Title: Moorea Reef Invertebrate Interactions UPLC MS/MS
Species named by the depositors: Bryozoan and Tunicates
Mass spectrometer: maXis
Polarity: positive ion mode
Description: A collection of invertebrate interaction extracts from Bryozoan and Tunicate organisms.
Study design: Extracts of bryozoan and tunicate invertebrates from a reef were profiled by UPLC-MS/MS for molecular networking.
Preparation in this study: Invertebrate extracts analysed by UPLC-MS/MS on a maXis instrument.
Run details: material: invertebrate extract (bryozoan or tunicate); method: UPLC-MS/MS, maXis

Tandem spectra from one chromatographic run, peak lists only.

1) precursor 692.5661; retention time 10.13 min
136.1186 / 6%
155.0232 / 7%
184.0715 / 100%
185.0735 / 10%
186.0746 / 7%
201.1605 / 7%
216.9213 / 10%
218.9230 / 9%
226.9474 / 9%
235.0984 / 7%
284.9052 / 6%
313.2695 / 6%
314.2721 / 6%
325.2582 / 7%
328.2912 / 7%
328.3216 / 7%
340.2929 / 8%
341.2953 / 6%
350.3756 / 7%
352.9081 / 7%
362.3450 / 7%
372.2518 / 8%
418.8499 / 7%
430.9235 / 10%
491.3000 / 6%
498.3746 / 9%
518.4924 / 6%
540.4828 / 7%
542.4792 / 15%
548.4648 / 6%
556.4615 / 6%
593.3275 / 6%
688.6038 / 7%
689.5008 / 8%
690.4826 / 6%
692.5591 / 14%

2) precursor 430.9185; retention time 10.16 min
70.9544 / 29%
155.0804 / 29%
158.9621 / 100%
159.9529 / 6%
160.8674 / 8%
160.9683 / 28%
184.8940 / 18%
193.1185 / 22%
226.9510 / 34%
228.1280 / 23%
230.0788 / 14%
246.1621 / 12%
254.8439 / 19%
291.2420 / 16%
299.3421 / 26%
311.2883 / 28%
320.2296 / 3%
374.3084 / 18%
387.2986 / 32%
427.6934 / 9%
429.2874 / 25%

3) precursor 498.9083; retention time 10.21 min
89.9903 / 10%
90.9751 / 9%
102.0864 / 14%
145.0962 / 11%
158.9635 / 100%
159.9628 / 4%
184.0617 / 16%
226.9510 / 36%
230.9270 / 7%
252.8788 / 11%
252.9136 / 8%
281.1411 / 8%
299.0906 / 14%
302.1771 / 15%
364.9510 / 14%
373.3120 / 12%
393.3575 / 13%
405.8815 / 5%
425.3474 / 10%
429.3356 / 8%
441.4037 / 9%
458.3408 / 12%
466.3597 / 11%
467.3050 / 7%
467.3494 / 13%
488.8654 / 8%
496.4143 / 9%
496.9329 / 7%

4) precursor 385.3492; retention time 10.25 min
97.0635 / 29%
98.1009 / 16%
109.0659 / 100%
120.0000 / 33%
159.1111 / 26%
190.0514 / 26%
199.1514 / 20%
235.1320 / 30%
243.1720 / 28%
251.1201 / 26%
252.9641 / 19%
286.2665 / 15%
325.1973 / 34%
342.1962 / 23%
380.8353 / 4%
383.2417 / 37%

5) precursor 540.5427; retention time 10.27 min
102.0925 / 23%
189.0876 / 20%
192.8117 / 24%
197.9703 / 23%
226.9487 / 19%
237.1127 / 24%
237.2444 / 25%
254.7834 / 25%
256.0358 / 16%
256.1185 / 17%
256.2635 / 100%
257.2689 / 31%
258.2748 / 23%
268.1257 / 17%
268.9731 / 16%
275.2264 / 20%
282.0724 / 19%
283.2591 / 72%
284.2964 / 52%
290.0956 / 15%
300.2786 / 23%
302.3120 / 17%
311.2945 / 47%
312.3221 / 19%
316.2360 / 17%
369.1885 / 20%
455.3159 / 19%
481.2218 / 17%
498.2908 / 20%
523.5186 / 23%
537.3084 / 17%
538.3026 / 21%
538.4491 / 16%

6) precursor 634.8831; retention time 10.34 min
91.9803 / 8%
108.0779 / 9%
158.9632 / 14%
173.1330 / 8%
186.9112 / 8%
207.0623 / 8%
221.1077 / 7%
221.1492 / 9%
225.0737 / 11%
226.9155 / 8%
226.9498 / 98%
227.1852 / 8%
227.9503 / 8%
227.9834 / 8%
257.2654 / 10%
263.2302 / 7%
264.1258 / 9%
283.2558 / 7%
287.0915 / 10%
294.9363 / 16%
311.2975 / 8%
337.2142 / 7%
372.3285 / 10%
375.1894 / 9%
392.2613 / 7%
438.3457 / 8%
473.4386 / 7%
478.3807 / 9%
489.9254 / 7%
518.4930 / 7%
540.5101 / 8%
555.0570 / 7%
558.4847 / 100%
558.5625 / 9%
559.4841 / 27%
620.5800 / 9%

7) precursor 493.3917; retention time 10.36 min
150.9690 / 6%
209.0764 / 10%
218.9161 / 15%
223.1264 / 11%
236.1212 / 14%
250.1156 / 15%
269.1348 / 41%
269.7401 / 8%
270.1355 / 10%
271.1465 / 15%
281.1309 / 16%
291.1872 / 12%
307.1902 / 18%
307.2250 / 15%
312.8775 / 14%
324.2583 / 15%
350.2789 / 16%
353.2259 / 7%
363.2847 / 9%
372.2596 / 8%
381.2632 / 100%
382.2106 / 7%
382.2662 / 36%
382.3467 / 8%
433.3092 / 8%
436.2704 / 7%
447.2143 / 9%
448.7129 / 16%
461.4714 / 9%
474.3697 / 15%
475.7787 / 16%
477.2418 / 11%
490.4056 / 11%
491.3242 / 17%
491.4110 / 14%
493.3885 / 47%

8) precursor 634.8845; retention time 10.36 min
113.1059 / 6%
158.9619 / 23%
183.1211 / 8%
206.7762 / 6%
207.0051 / 8%
218.9306 / 6%
225.0758 / 12%
226.0954 / 6%
226.9501 / 100%
227.9548 / 5%
228.9678 / 6%
256.2648 / 5%
264.1193 / 9%
282.1089 / 7%
282.2673 / 5%
294.9326 / 7%
294.9702 / 6%
299.0974 / 8%
311.2856 / 6%
338.3622 / 6%
349.1817 / 5%
362.9196 / 12%
365.2106 / 6%
385.2457 / 6%
474.8723 / 5%
478.2460 / 5%
498.3836 / 6%
533.9778 / 5%
540.4548 / 5%
558.4840 / 24%
559.4946 / 7%
560.4968 / 5%
561.2834 / 5%
613.5594 / 5%
631.4886 / 6%
632.4397 / 7%

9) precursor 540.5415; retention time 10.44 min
123.1206 / 27%
128.1701 / 26%
135.0004 / 38%
145.1012 / 30%
149.1298 / 25%
158.9684 / 38%
185.0184 / 27%
193.0854 / 22%
193.1048 / 31%
204.9901 / 33%
226.9418 / 29%
233.9385 / 25%
235.0319 / 22%
249.0980 / 26%
256.2615 / 100%
257.2675 / 22%
263.1307 / 26%
270.2373 / 24%
283.2704 / 35%
284.2906 / 69%
300.0584 / 28%
311.2859 / 41%
312.2979 / 24%
313.2969 / 30%
325.2589 / 27%
370.8188 / 24%
373.1665 / 24%
379.2502 / 34%
435.2042 / 28%
441.1579 / 26%
498.3668 / 26%
502.3799 / 23%
515.2153 / 34%
516.2632 / 28%
538.3190 / 46%
540.5345 / 47%

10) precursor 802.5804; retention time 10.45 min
122.0986 / 22%
134.1120 / 25%
183.9080 / 22%
184.0704 / 51%
209.1945 / 24%
221.1169 / 22%
226.9497 / 59%
249.2234 / 21%
256.2587 / 22%
263.1628 / 23%
291.1604 / 21%
307.1486 / 22%
347.1779 / 24%
347.2780 / 22%
362.9288 / 31%
367.1850 / 22%
385.2266 / 29%
427.3025 / 24%
430.9330 / 21%
432.3847 / 25%
498.8949 / 35%
559.5042 / 21%
566.8934 / 28%
619.5024 / 38%
620.5081 / 27%
621.4912 / 22%
622.5450 / 27%
659.8248 / 24%
705.0275 / 21%
741.4670 / 24%
743.5016 / 100%
744.4957 / 54%
745.5172 / 42%
746.4968 / 27%
799.6770 / 32%
802.5729 / 82%

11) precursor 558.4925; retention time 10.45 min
121.0963 / 8%
123.0367 / 9%
134.1028 / 9%
158.9651 / 8%
167.0326 / 9%
213.0032 / 8%
214.9409 / 8%
216.9226 / 16%
218.9249 / 8%
226.9530 / 35%
256.2652 / 8%
262.1506 / 10%
283.2629 / 7%
284.2647 / 8%
284.3049 / 9%
285.2985 / 9%
287.8169 / 12%
311.2954 / 8%
332.3491 / 8%
333.2233 / 13%
337.1635 / 8%
366.8688 / 8%
370.1906 / 9%
377.2114 / 10%
434.8969 / 8%
474.4525 / 9%
497.2703 / 10%
501.4794 / 8%
502.4553 / 9%
535.0175 / 9%
552.3246 / 10%
555.5030 / 8%
556.4644 / 8%
556.4978 / 9%
556.9290 / 7%
558.4842 / 100%

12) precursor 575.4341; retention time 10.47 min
50.9257 / 5%
151.1526 / 4%
165.0925 / 4%
165.1691 / 5%
197.9383 / 4%
265.1737 / 4%
275.2036 / 4%
279.1507 / 5%
291.1945 / 4%
300.2823 / 4%
320.2457 / 4%
333.1729 / 4%
334.1611 / 5%
351.1931 / 4%
371.1555 / 4%
372.1643 / 4%
373.2625 / 5%
373.9122 / 4%
377.9653 / 4%
379.0914 / 5%
396.2627 / 4%
420.2726 / 6%
447.3076 / 4%
463.3050 / 32%
463.3712 / 4%
464.3073 / 12%
464.4893 / 4%
519.8531 / 4%
524.1701 / 4%
532.7385 / 4%
539.3512 / 4%
573.4053 / 5%
573.4489 / 8%
573.4899 / 8%
573.5284 / 7%
575.4280 / 100%

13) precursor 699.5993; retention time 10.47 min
110.0994 / 11%
111.8447 / 14%
158.9644 / 24%
164.0107 / 9%
181.1244 / 8%
184.0781 / 13%
190.1669 / 9%
194.0567 / 10%
223.0972 / 10%
226.9508 / 100%
269.1235 / 8%
287.1595 / 8%
294.9372 / 20%
311.2548 / 9%
321.0613 / 9%
323.2568 / 15%
356.9106 / 10%
357.1436 / 8%
362.9223 / 64%
419.2945 / 9%
420.0116 / 11%
422.8903 / 8%
430.9048 / 13%
456.2530 / 9%
461.2970 / 8%
480.8210 / 8%
502.7499 / 9%
539.3558 / 8%
575.4508 / 8%
587.5014 / 8%
599.4147 / 9%
697.4622 / 8%
697.5504 / 15%
697.5971 / 14%
697.7535 / 8%
699.5902 / 79%

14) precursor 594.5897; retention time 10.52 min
149.0908 / 17%
181.1911 / 18%
195.1028 / 18%
209.0736 / 23%
226.9548 / 19%
252.8663 / 19%
253.1922 / 19%
275.1740 / 19%
283.2632 / 100%
284.2682 / 37%
285.2749 / 21%
286.3105 / 17%
288.1814 / 19%
303.1599 / 17%
309.2646 / 19%
310.1431 / 19%
312.3263 / 18%
325.1079 / 20%
338.3401 / 40%
339.3404 / 33%
339.3766 / 17%
341.2001 / 22%
343.2790 / 22%
391.3247 / 21%
481.2436 / 20%
504.1374 / 18%
514.8536 / 20%
525.2859 / 21%
539.3044 / 19%
551.4413 / 25%
573.4545 / 18%
574.3646 / 18%
591.4338 / 19%
591.4612 / 20%
592.4080 / 22%
592.4575 / 36%

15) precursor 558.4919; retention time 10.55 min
158.9628 / 73%
189.1698 / 28%
215.0342 / 42%
216.9254 / 58%
226.9520 / 89%
232.9355 / 23%
245.1426 / 32%
251.1677 / 36%
256.2810 / 27%
258.2206 / 28%
262.2537 / 21%
268.2952 / 28%
285.1440 / 27%
298.9257 / 25%
308.9150 / 21%
328.2392 / 21%
361.2333 / 24%
362.9402 / 27%
363.9982 / 23%
374.2274 / 20%
413.2277 / 26%
417.3620 / 30%
431.2999 / 26%
443.3452 / 42%
505.2278 / 25%
555.4839 / 29%
556.4363 / 30%
556.5302 / 25%
556.7320 / 26%
556.9106 / 22%
558.4897 / 100%

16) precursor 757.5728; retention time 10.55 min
121.1204 / 15%
135.0049 / 12%
164.0106 / 18%
164.0284 / 15%
184.0746 / 60%
185.0767 / 11%
216.9254 / 22%
226.9519 / 27%
265.1541 / 10%
292.1627 / 18%
320.1388 / 11%
330.2819 / 13%
348.2721 / 17%
354.8992 / 12%
362.9238 / 16%
420.8885 / 11%
447.2484 / 17%
452.3949 / 11%
453.3091 / 16%
466.9442 / 10%
490.3313 / 14%
500.3755 / 11%
561.4490 / 12%
576.5549 / 13%
603.2724 / 10%
620.4422 / 13%
645.4657 / 12%
655.4996 / 14%
667.5621 / 12%
673.5985 / 11%
689.5103 / 10%
697.4904 / 17%
697.5430 / 12%
755.5012 / 19%
755.6772 / 22%
757.5670 / 100%

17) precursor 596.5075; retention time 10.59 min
119.8934 / 8%
121.0614 / 9%
173.1385 / 8%
179.1596 / 8%
217.1160 / 10%
219.1723 / 8%
226.9565 / 8%
255.2215 / 9%
264.1867 / 8%
267.1107 / 7%
271.7630 / 8%
283.2607 / 50%
284.2628 / 16%
294.1889 / 8%
299.1804 / 8%
311.2933 / 8%
333.2818 / 10%
334.2010 / 8%
338.3419 / 58%
338.4029 / 10%
339.3520 / 13%
340.3496 / 8%
342.2813 / 7%
355.3566 / 9%
356.0693 / 8%
358.0989 / 9%
365.1984 / 9%
525.3273 / 8%
530.0195 / 10%
533.8591 / 8%
552.4464 / 11%
579.4886 / 7%
580.6025 / 7%
593.5369 / 12%
594.5847 / 84%
596.5026 / 100%

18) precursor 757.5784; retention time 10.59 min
109.1020 / 21%
145.9961 / 23%
155.1745 / 20%
164.0081 / 23%
173.0940 / 24%
184.0730 / 100%
185.0779 / 22%
256.1442 / 24%
277.1868 / 23%
297.0752 / 23%
314.2234 / 20%
320.1509 / 21%
387.3573 / 24%
393.2908 / 20%
404.3127 / 21%
444.3468 / 24%
480.3499 / 25%
481.0651 / 24%
551.5118 / 23%
614.5560 / 20%
615.5869 / 25%
619.5350 / 24%
627.3928 / 21%
628.3896 / 21%
643.5875 / 20%
645.4761 / 29%
695.4540 / 21%
699.4567 / 22%
717.4691 / 24%
753.6486 / 22%
753.6978 / 24%
754.6177 / 43%
754.6718 / 24%
755.5175 / 21%
755.5732 / 36%
755.6984 / 24%

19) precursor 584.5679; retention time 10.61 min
283.2621 / 59%
284.2660 / 17%
285.2951 / 3%
298.3083 / 9%
311.2933 / 100%
312.2986 / 25%
313.2991 / 5%
326.3371 / 3%
582.5818 / 15%

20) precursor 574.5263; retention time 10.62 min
109.0604 / 29%
113.8858 / 24%
121.1095 / 31%
124.1090 / 23%
126.1268 / 21%
151.1476 / 21%
157.1080 / 26%
163.0720 / 22%
163.1177 / 21%
185.1238 / 23%
190.1531 / 27%
199.1488 / 28%
229.1956 / 28%
236.1307 / 23%
255.2027 / 23%
272.2335 / 36%
284.2936 / 45%
376.3118 / 26%
379.9280 / 25%
431.3535 / 23%
450.1006 / 22%
462.1258 / 21%
463.3166 / 23%
476.4605 / 28%
485.4416 / 22%
497.3679 / 27%
506.3236 / 32%
506.5564 / 21%
516.4571 / 22%
555.5077 / 21%
557.5723 / 23%
566.6024 / 29%
571.5062 / 57%
572.4443 / 21%
572.5056 / 100%
572.5505 / 22%

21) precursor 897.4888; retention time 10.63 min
76.0677 / 37%
179.1089 / 40%
184.0753 / 24%
194.1175 / 26%
267.1139 / 25%
301.2134 / 29%
331.2694 / 28%
398.8680 / 37%
415.1691 / 25%
420.8896 / 32%
457.4090 / 30%
563.2270 / 100%
563.2709 / 26%
564.2313 / 84%
619.2833 / 82%
619.3651 / 31%
619.5111 / 39%
620.3004 / 30%
620.5313 / 30%
632.4293 / 27%
644.8543 / 29%
662.6378 / 25%
675.3671 / 66%
676.3635 / 40%
677.3358 / 26%
705.4698 / 27%
705.5715 / 30%
711.3048 / 29%
732.4123 / 29%
764.5312 / 30%
765.4775 / 28%
828.6827 / 27%
829.6248 / 28%
861.6924 / 30%
895.7113 / 26%
895.7634 / 46%

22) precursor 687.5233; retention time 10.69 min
97.0636 / 10%
123.1138 / 8%
125.1303 / 9%
156.0428 / 8%
184.0714 / 13%
197.1302 / 7%
219.2058 / 7%
261.1788 / 8%
276.1312 / 8%
311.1702 / 8%
311.2603 / 37%
312.2628 / 15%
313.2578 / 8%
325.2826 / 11%
339.0578 / 8%
352.9196 / 7%
364.2652 / 8%
378.2706 / 8%
401.2228 / 9%
413.3366 / 10%
418.9886 / 8%
499.7880 / 8%
507.9179 / 7%
530.5182 / 9%
532.4984 / 14%
548.8194 / 8%
575.4376 / 9%
587.0272 / 8%
599.5601 / 8%
617.6014 / 8%
618.4914 / 8%
619.3956 / 8%
619.5282 / 100%
620.5278 / 55%
621.5253 / 13%
685.4340 / 31%

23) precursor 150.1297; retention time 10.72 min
105.0537 / 30%
117.0552 / 34%
117.0702 / 33%
120.0828 / 30%
122.1095 / 35%
132.0692 / 52%
133.0769 / 38%
134.0753 / 32%
134.0958 / 63%
135.1022 / 100%
136.0955 / 38%

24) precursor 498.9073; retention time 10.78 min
90.9761 / 11%
138.0634 / 8%
141.0569 / 9%
158.9641 / 58%
159.1968 / 8%
159.9656 / 11%
161.0347 / 5%
162.9351 / 11%
163.1078 / 11%
165.1232 / 7%
181.0469 / 16%
193.1601 / 13%
212.2465 / 12%
226.9524 / 100%
230.9335 / 8%
279.0511 / 8%
289.1449 / 7%
298.9089 / 11%
325.9554 / 6%
335.2238 / 10%
340.0883 / 9%
348.3578 / 9%
369.2120 / 7%
409.2150 / 12%
428.2533 / 10%
447.8717 / 8%
477.2212 / 7%
495.0070 / 8%
496.3089 / 11%
496.3798 / 10%
496.4463 / 8%
496.5216 / 10%
497.2531 / 17%
497.2975 / 8%

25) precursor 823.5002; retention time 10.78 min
61.0686 / 8%
90.9761 / 8%
104.1102 / 9%
158.9631 / 63%
160.9723 / 8%
184.0748 / 9%
185.0780 / 10%
226.9491 / 100%
227.9467 / 12%
227.9720 / 9%
254.1492 / 9%
268.9605 / 10%
281.2216 / 8%
304.1686 / 8%
306.1494 / 9%
385.1646 / 9%
392.2978 / 8%
446.8957 / 9%
467.3102 / 8%
513.3301 / 10%
587.5825 / 8%
590.5948 / 8%
619.5311 / 9%
656.5854 / 8%
657.5184 / 11%
689.5245 / 8%
714.6249 / 9%
737.6600 / 9%
757.0712 / 8%
763.5151 / 9%
803.3837 / 9%
804.5617 / 15%
819.5970 / 11%
820.5814 / 14%
820.6767 / 10%
821.5865 / 10%

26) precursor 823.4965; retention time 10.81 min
107.9666 / 16%
158.9637 / 100%
161.1375 / 13%
164.0057 / 12%
165.1539 / 11%
184.0723 / 12%
185.0732 / 17%
201.1638 / 9%
219.8060 / 14%
223.0884 / 10%
226.8976 / 12%
226.9514 / 83%
227.9548 / 20%
242.9245 / 11%
244.0950 / 11%
311.3322 / 11%
362.9217 / 10%
397.2018 / 13%
403.2806 / 27%
501.3597 / 12%
564.2856 / 13%
566.4137 / 11%
575.3431 / 10%
619.5302 / 20%
621.5433 / 10%
642.5541 / 11%
653.5311 / 10%
656.5384 / 11%
712.4731 / 10%
755.5162 / 12%
786.5156 / 14%
791.6222 / 10%
819.6039 / 11%
820.6100 / 19%
820.6289 / 14%
821.5699 / 17%

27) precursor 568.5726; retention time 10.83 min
87.1139 / 7%
123.1141 / 6%
158.9640 / 32%
169.1215 / 7%
195.0584 / 6%
207.0972 / 9%
226.9511 / 100%
227.9570 / 6%
228.9581 / 11%
268.2988 / 7%
274.2708 / 8%
283.2599 / 14%
284.2950 / 44%
285.3029 / 8%
300.9136 / 6%
301.2035 / 6%
302.3053 / 8%
311.2957 / 14%
312.2933 / 14%
312.3281 / 13%
312.3614 / 6%
313.3337 / 7%
317.1179 / 6%
338.3521 / 8%
373.2167 / 8%
501.5469 / 6%
505.3805 / 6%
508.4570 / 6%
515.4730 / 9%
527.0524 / 7%
536.5929 / 7%
568.5679 / 77%

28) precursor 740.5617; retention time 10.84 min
129.9869 / 20%
158.0871 / 29%
164.0074 / 39%
181.0844 / 18%
184.0699 / 100%
204.1766 / 24%
226.9582 / 26%
289.1754 / 19%
294.9368 / 20%
299.1910 / 19%
301.1966 / 24%
302.1743 / 18%
361.2703 / 37%
363.2894 / 25%
367.2466 / 21%
375.2752 / 20%
378.2827 / 20%
379.8162 / 22%
457.4054 / 21%
465.2187 / 22%
466.1243 / 20%
498.3094 / 19%
503.3361 / 28%
517.4120 / 28%
543.3175 / 21%
556.3480 / 28%
559.3168 / 21%
599.5532 / 27%
609.4885 / 24%
645.4969 / 19%
694.5214 / 26%
695.4548 / 18%
737.5424 / 22%
737.9033 / 22%
738.5419 / 33%
740.5668 / 26%

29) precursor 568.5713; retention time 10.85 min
90.9761 / 9%
158.9654 / 28%
186.2189 / 6%
226.9490 / 100%
226.9969 / 12%
228.2753 / 6%
238.0818 / 7%
255.3110 / 8%
267.1271 / 9%
282.7512 / 7%
284.2924 / 27%
285.3052 / 11%
286.3142 / 8%
294.1480 / 9%
299.1908 / 8%
302.3082 / 9%
311.1496 / 6%
311.2949 / 43%
312.3250 / 31%
313.2195 / 7%
313.3365 / 6%
330.3400 / 7%
331.3892 / 8%
363.9301 / 7%
483.4020 / 7%
500.3802 / 7%
501.3773 / 6%
506.2122 / 7%
565.3773 / 7%
565.4452 / 9%
566.2762 / 7%
566.5089 / 7%
566.7875 / 7%
567.0547 / 8%
568.5652 / 91%

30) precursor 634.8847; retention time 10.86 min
56.9052 / 10%
100.1128 / 7%
120.8667 / 7%
158.9659 / 25%
188.0909 / 8%
200.1917 / 8%
208.1288 / 9%
214.1283 / 10%
226.9504 / 100%
227.9478 / 13%
240.1239 / 9%
260.2126 / 10%
281.2782 / 7%
282.2798 / 6%
285.1375 / 7%
298.9225 / 7%
320.1674 / 10%
322.2385 / 7%
337.2223 / 8%
345.2020 / 8%
362.9270 / 10%
381.2488 / 8%
382.2269 / 7%
383.2794 / 7%
397.2175 / 9%
405.3174 / 7%
420.3025 / 8%
477.3774 / 8%
573.4075 / 7%
588.4746 / 8%
631.5378 / 7%
632.5293 / 7%
632.5627 / 7%
632.6169 / 9%
632.8651 / 9%
633.3702 / 7%

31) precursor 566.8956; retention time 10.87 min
95.9811 / 6%
102.0926 / 6%
102.1127 / 10%
158.9632 / 38%
206.9796 / 6%
223.0881 / 7%
226.9503 / 100%
227.9489 / 6%
228.9578 / 8%
251.2749 / 7%
255.1964 / 6%
264.2739 / 7%
283.2649 / 13%
284.2632 / 7%
284.2951 / 35%
285.3045 / 25%
294.9364 / 7%
302.3034 / 7%
311.2927 / 45%
312.2983 / 6%
312.3241 / 24%
322.8706 / 7%
327.7205 / 8%
337.2074 / 10%
452.2003 / 8%
499.3616 / 6%
502.4331 / 6%
534.5531 / 6%
563.4019 / 6%
563.4443 / 7%
563.5107 / 7%
564.3881 / 8%
564.4551 / 10%
564.5157 / 6%
565.2634 / 9%
565.3718 / 6%

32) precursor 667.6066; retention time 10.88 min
111.1180 / 41%
158.9684 / 38%
177.0864 / 38%
193.0881 / 35%
195.0942 / 39%
199.8793 / 46%
226.9480 / 39%
227.9627 / 35%
256.9629 / 34%
269.2735 / 32%
294.9432 / 46%
303.3021 / 52%
311.3032 / 47%
312.2906 / 33%
352.8937 / 38%
365.2629 / 47%
368.3408 / 36%
384.2319 / 35%
387.2828 / 35%
411.1844 / 32%
414.7615 / 59%
430.9737 / 43%
441.3958 / 35%
448.4312 / 35%
490.4547 / 41%
503.8429 / 32%
523.4780 / 55%
573.5024 / 41%
581.4413 / 32%
597.3515 / 35%
600.4813 / 35%
601.5200 / 34%
611.5518 / 39%
664.4346 / 38%
665.5441 / 58%
665.6326 / 100%

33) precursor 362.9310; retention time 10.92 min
137.0580 / 15%
146.8747 / 24%
153.0488 / 28%
158.9632 / 100%
159.0018 / 18%
159.1968 / 10%
161.8756 / 5%
162.0603 / 19%
163.0798 / 22%
177.9664 / 9%
205.1326 / 27%
209.0711 / 16%
217.1190 / 20%
226.9508 / 74%
242.8686 / 17%
248.0977 / 14%
261.1535 / 10%
263.1211 / 14%
265.1090 / 19%
276.2837 / 7%
305.1722 / 12%
305.2070 / 16%
307.2256 / 16%
317.7556 / 13%
345.2428 / 14%
360.3723 / 14%
361.1589 / 54%
361.2217 / 38%
361.2728 / 21%

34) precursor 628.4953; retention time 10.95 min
137.0554 / 12%
158.9636 / 13%
182.1373 / 15%
218.9188 / 14%
226.9531 / 14%
255.1166 / 18%
277.1698 / 13%
286.2834 / 13%
286.9602 / 11%
298.3102 / 12%
311.3033 / 19%
350.3124 / 13%
358.2339 / 16%
379.7609 / 12%
437.1833 / 12%
485.4279 / 13%
488.5398 / 12%
493.2109 / 11%
502.8159 / 11%
531.3474 / 15%
542.4857 / 12%
557.4965 / 11%
559.5083 / 12%
559.6494 / 13%
560.5005 / 100%
561.4388 / 12%
561.5044 / 40%
561.6133 / 11%
562.5018 / 23%
565.3857 / 11%
571.3127 / 17%
581.5509 / 15%
625.3359 / 12%
625.3708 / 26%
625.5001 / 19%
625.6277 / 12%

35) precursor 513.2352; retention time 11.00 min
56.9291 / 10%
89.9997 / 21%
94.9414 / 14%
106.9515 / 14%
107.0899 / 18%
108.0016 / 16%
127.1452 / 15%
149.0301 / 14%
158.9658 / 18%
162.9374 / 10%
172.1140 / 13%
174.9410 / 9%
226.9547 / 31%
243.0141 / 17%
243.9389 / 13%
256.2618 / 21%
260.1289 / 14%
260.9251 / 15%
274.2835 / 10%
280.2648 / 12%
283.2528 / 13%
289.1276 / 11%
291.1671 / 12%
313.1136 / 10%
366.2708 / 21%
366.8878 / 14%
396.1713 / 19%
396.2426 / 13%
450.4720 / 15%
456.2527 / 11%
471.3383 / 13%
485.1918 / 14%
488.2238 / 13%
498.1976 / 10%
511.3395 / 16%
513.2280 / 100%

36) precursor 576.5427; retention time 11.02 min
59.9715 / 24%
62.0437 / 21%
105.0700 / 22%
131.0830 / 21%
133.1003 / 19%
135.1143 / 23%
147.1118 / 19%
159.1111 / 19%
175.1646 / 24%
179.1833 / 23%
180.1831 / 25%
189.1750 / 19%
192.1714 / 26%
201.1606 / 24%
216.1818 / 21%
217.1889 / 20%
238.9537 / 24%
256.2616 / 26%
257.2237 / 50%
261.8381 / 29%
274.2547 / 100%
277.1566 / 22%
277.3487 / 19%
283.2560 / 23%
284.2885 / 67%
285.2713 / 24%
292.2641 / 25%
305.1716 / 22%
312.2938 / 19%
461.3604 / 23%
474.7120 / 20%
517.3520 / 25%
558.5067 / 19%
573.4970 / 20%
574.4453 / 28%
574.6312 / 19%

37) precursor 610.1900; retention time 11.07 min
201.0878 / 13%
226.9503 / 30%
239.0986 / 17%
267.1469 / 17%
270.9711 / 25%
282.0429 / 15%
283.2643 / 16%
293.2281 / 16%
297.0996 / 13%
299.0607 / 31%
311.0166 / 14%
339.0660 / 17%
341.0172 / 12%
355.0723 / 100%
356.0670 / 15%
357.0707 / 15%
358.0656 / 15%
372.0995 / 20%
381.1238 / 19%
382.3168 / 18%
385.2196 / 13%
411.3384 / 12%
415.0528 / 25%
415.1228 / 14%
541.4724 / 17%
543.5217 / 14%
568.0104 / 14%
573.4510 / 12%
577.8796 / 16%
606.8107 / 13%
606.8989 / 18%
607.5507 / 13%
607.8302 / 15%
607.8792 / 16%
608.3904 / 15%
608.5071 / 19%

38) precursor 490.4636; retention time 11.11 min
140.9624 / 20%
158.9628 / 25%
158.9836 / 17%
207.0971 / 25%
208.9417 / 22%
216.9305 / 33%
217.1894 / 36%
218.9301 / 24%
226.9472 / 26%
276.8791 / 20%
290.1536 / 21%
305.0923 / 19%
305.1757 / 17%
307.1873 / 9%
317.1815 / 17%
329.1519 / 26%
353.1631 / 23%
358.1406 / 19%
363.2931 / 16%
379.3782 / 13%
436.0512 / 6%
436.2589 / 17%
438.4551 / 19%
447.3036 / 17%
448.8909 / 11%
449.2871 / 11%
459.7607 / 13%
463.4956 / 5%
480.6991 / 7%
487.3877 / 32%
487.4513 / 12%
488.3123 / 19%
488.3607 / 15%
488.4105 / 15%
490.4610 / 100%

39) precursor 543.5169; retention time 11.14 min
132.9858 / 60%
135.0016 / 60%
176.1270 / 44%
179.0665 / 50%
194.9860 / 76%
213.1050 / 50%
226.9729 / 47%
230.9334 / 61%
231.1269 / 57%
251.1173 / 57%
257.2659 / 46%
258.2686 / 53%
259.2156 / 60%
265.9742 / 63%
270.9733 / 56%
273.7635 / 69%
283.2621 / 70%
311.2934 / 54%
312.2943 / 47%
348.9184 / 44%
415.1749 / 63%
419.3108 / 53%
445.3704 / 56%
476.2828 / 51%
478.5035 / 50%
482.2874 / 49%
485.3148 / 43%
495.2723 / 41%
496.3662 / 44%
501.2525 / 63%
506.8611 / 46%
507.8109 / 60%
540.5303 / 100%
540.8626 / 77%
541.2096 / 60%
541.4985 / 93%

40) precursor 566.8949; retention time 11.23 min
59.9407 / 4%
104.8887 / 4%
139.0723 / 4%
158.9635 / 18%
159.9629 / 3%
173.0520 / 4%
221.1021 / 4%
226.9507 / 100%
227.9551 / 6%
237.1157 / 4%
255.8766 / 4%
262.2575 / 4%
263.2542 / 4%
280.2578 / 3%
283.2592 / 4%
284.2909 / 8%
285.2950 / 3%
311.2976 / 3%
312.3284 / 4%
362.9158 / 3%
384.1654 / 3%
421.2023 / 3%
429.1709 / 4%
496.2771 / 5%
535.5557 / 4%
562.2549 / 4%
564.3414 / 4%
565.3494 / 3%
